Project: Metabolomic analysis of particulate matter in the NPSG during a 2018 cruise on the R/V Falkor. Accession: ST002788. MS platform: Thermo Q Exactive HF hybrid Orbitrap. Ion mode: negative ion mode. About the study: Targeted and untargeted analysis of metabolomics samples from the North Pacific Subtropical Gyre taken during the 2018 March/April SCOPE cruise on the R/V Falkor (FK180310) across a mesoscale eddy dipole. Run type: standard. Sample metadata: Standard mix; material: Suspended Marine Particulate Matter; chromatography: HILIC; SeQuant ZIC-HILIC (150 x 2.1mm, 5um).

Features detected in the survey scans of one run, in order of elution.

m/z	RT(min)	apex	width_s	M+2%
159.067	1.63	4.8e5	11	-
175.062	1.63	4.0e5	9	-
122.035	1.63	4.0e5	12	-
124.051	1.63	3.7e5	12	-
138.066	1.63	3.1e5	16	-
213.089	1.63	2.4e5	5	-
160.051	1.63	1.9e5	5	-
161.046	1.63	1.8e5	33	-
116.024	1.63	1.8e5	9	-
183.067	1.63	1.7e5	8	-
135.067	1.63	1.6e5	17	-
174.078	1.63	1.6e5	6	-
158.072	1.63	1.4e5	6	-
210.078	1.63	1.4e5	11	-
158.046	1.63	1.3e5	7	-
123.019	1.63	1.3e5	10	-
135.055	1.63	1.3e5	11	-
200.094	1.63	1.2e5	8	-
174.067	1.63	1.1e5	9	-
215.165	1.63	1.0e5	9	-
65.013	1.64	7.0e5	5	-
61.017	1.64	5.1e5	15	-
61.027	1.64	2.6e5	28	-
84.008	1.64	1.7e5	55	-
67.029	1.64	1.6e5	7	-
216.089	1.64	1.4e5	15	-
154.087	1.64	1.2e5	15	-
61.005	1.66	2.0e5	22	-
200.173	1.66	1.0e5	8	-
60.869	1.67	5.1e5	7	-
165.040	1.69	2.9e5	8	-
229.144	1.69	1.5e5	30	-
60.979	1.69	1.4e5	33	-
213.149	1.71	3.7e5	95	-
102.055	1.71	1.3e5	79	-
263.114	1.71	1.2e5	26	-
334.897	1.72	1.3e5	9	-
166.957	1.72	1.2e5	5	-
285.135	1.72	8.2e4	6	-
61.009	1.74	1.9e5	13	-
315.145	1.74	1.5e5	45	-
83.049	1.74	1.2e5	7	-
169.098	1.74	1.2e5	10	-
111.044	1.74	1.2e5	7	-
114.935	1.75	5.1e5	91	-
60.967	1.75	4.8e5	13	-
61.002	1.75	3.1e5	6	-
241.108	1.75	1.5e5	25	-
321.146	1.75	9.4e4	6	-
100.039	1.77	1.7e5	30	-
107.037	1.77	1.3e5	6	-
165.019	1.77	7.9e4	14	-
331.177	1.78	1.4e5	26	-
243.087	1.78	1.2e5	8	-
247.119	1.78	9.4e4	15	-
277.166	1.78	8.8e4	8	-
69.008	1.80	1.7e5	12	-
227.092	1.80	1.1e5	5	-
257.140	1.80	1.1e5	24	-
217.072	1.80	8.9e4	8	-
349.187	1.81	1.1e5	13	-
60.973	1.83	1.8e5	10	-
80.916	1.83	9.6e4	16	-
380.977	1.84	1.0e5	5	-
287.114	1.84	1.0e5	9	-
131.035	1.86	6.2e5	8	-
121.051	1.86	6.2e5	8	-
171.067	1.86	5.9e5	4	-
130.040	1.86	5.6e5	7	-
157.051	1.86	5.1e5	4	-
118.040	1.86	4.7e5	8	-
173.082	1.86	2.4e5	6	-
202.073	1.86	1.9e5	15	-
227.129	1.86	1.6e5	58	-
183.067	1.86	1.6e5	7	-
119.060	1.86	1.5e5	12	-
169.086	1.86	1.4e5	12	-
160.051	1.86	1.4e5	14	-
225.007	1.86	1.2e5	10	-
174.078	1.86	8.4e4	9	-
144.056	1.87	2.7e5	5	-
146.071	1.87	2.7e5	12	-
303.035	1.87	2.6e5	7	-
213.089	1.87	1.9e5	14	-
119.024	1.87	1.3e5	8	-
61.011	1.87	1.3e5	5	-
184.062	1.87	1.3e5	14	-
227.323	1.89	1.9e5	17	-
60.974	1.89	1.6e5	24	-
61.017	1.90	6.3e5	6	-
60.967	1.90	5.5e5	6	-
60.869	1.90	4.7e5	15	-
273.098	1.90	1.7e5	53	-
299.150	1.90	9.3e4	17	-
143.107	1.93	7.4e5	17	-
82.040	1.93	6.9e5	6	-
148.051	1.93	5.6e5	6	-
150.066	1.93	4.4e5	14	-
175.062	1.93	3.0e5	6	-
300.980	1.93	3.0e5	20	-
172.062	1.93	2.3e5	11	-
165.078	1.93	1.4e5	13	-
94.004	1.93	1.4e5	13	-
191.057	1.93	8.7e4	5	-
365.182	1.93	8.4e4	16	-
227.201	1.95	1.4e5	41	-
129.091	1.96	3.9e5	19	-
61.010	1.96	1.7e5	5	-
185.118	1.96	1.3e5	16	-
96.008	1.96	1.3e5	9	-
111.055	1.98	4.5e5	12	-
235.082	1.98	8.7e4	7	-
61.004	1.99	2.6e5	30	-
166.050	1.99	1.0e5	9	-
273.135	2.01	3.6e5	78	-
241.108	2.01	1.5e5	17	-
277.166	2.01	1.5e5	19	-
200.173	2.01	9.8e4	15	-
239.140	2.02	1.4e5	16	-
347.171	2.04	1.9e5	24	-
201.113	2.06	1.8e5	70	-
285.135	2.06	1.2e5	15	-
92.049	2.06	9.3e4	12	-
373.187	2.07	1.4e5	5	-
82.029	2.09	7.1e5	9	-
65.013	2.09	7.1e5	15	-
127.058	2.09	6.7e5	7	-
92.024	2.09	6.4e5	10	-
68.013	2.09	6.0e5	5	-
134.035	2.09	5.9e5	4	-
136.051	2.09	5.3e5	9	-
122.035	2.09	4.5e5	5	-
159.067	2.09	4.5e5	4	-
118.040	2.09	3.7e5	5	-
186.078	2.09	3.5e5	13	-
99.019	2.09	3.1e5	6	-
108.019	2.09	2.0e5	26	-
214.079	2.09	1.8e5	24	-
152.046	2.09	1.5e5	15	-
135.055	2.09	1.4e5	7	-
257.140	2.09	9.8e4	15	-
319.140	2.10	1.3e5	13	-
225.089	2.10	1.0e5	13	-
60.982	2.12	6.8e5	6	-
114.935	2.12	4.6e5	14	-
60.974	2.12	1.6e5	16	-
136.076	2.13	1.6e5	39	-
257.103	2.13	1.5e5	42	-
206.937	2.13	1.1e5	5	-
60.869	2.15	5.2e5	5	-
291.145	2.15	3.4e5	16	-
235.119	2.15	2.9e5	32	-
317.161	2.15	2.9e5	110	-
303.145	2.15	1.6e5	25	-
154.087	2.15	1.4e5	9	-
227.092	2.15	1.3e5	23	-
111.044	2.15	1.2e5	11	-
331.177	2.15	1.1e5	10	-
349.187	2.15	1.1e5	7	-
289.130	2.16	6.8e5	15	-
82.040	2.16	6.8e5	8	-
259.119	2.16	6.0e5	114	-
110.035	2.16	3.5e5	5	-
219.124	2.16	3.3e5	5	-
275.114	2.16	2.5e5	14	-
217.108	2.16	2.4e5	15	-
243.087	2.16	1.6e5	14	-
247.119	2.16	1.3e5	13	-
235.082	2.16	1.3e5	9	-
199.097	2.16	1.2e5	37	-
229.144	2.16	1.2e5	12	-
287.114	2.16	1.1e5	16	-
166.062	2.16	9.9e4	5	-
65.997	2.18	6.8e5	5	-
148.051	2.18	6.1e5	6	-
107.043	2.18	6.0e5	6	-
171.067	2.18	5.6e5	8	-
237.124	2.18	4.6e5	15	-
203.092	2.18	4.6e5	15	-
150.066	2.18	4.3e5	6	-
124.051	2.18	4.2e5	10	-
335.172	2.18	3.9e5	5	-
138.066	2.18	3.7e5	11	-
245.103	2.18	2.9e5	13	-
99.019	2.18	2.5e5	10	-
233.103	2.18	2.5e5	21	-
183.067	2.18	2.0e5	13	-
90.009	2.18	1.9e5	8	-
149.046	2.18	1.8e5	9	-
135.067	2.18	1.7e5	12	-
301.166	2.18	1.4e5	7	-
210.078	2.18	1.2e5	16	-
157.086	2.18	1.2e5	42	-
190.073	2.18	1.1e5	16	-
164.046	2.18	1.1e5	10	-
191.093	2.18	1.1e5	28	-
331.140	2.18	1.1e5	4	-
329.161	2.18	8.5e4	10	-
305.125	2.19	1.7e5	34	-
275.150	2.19	1.3e5	51	-
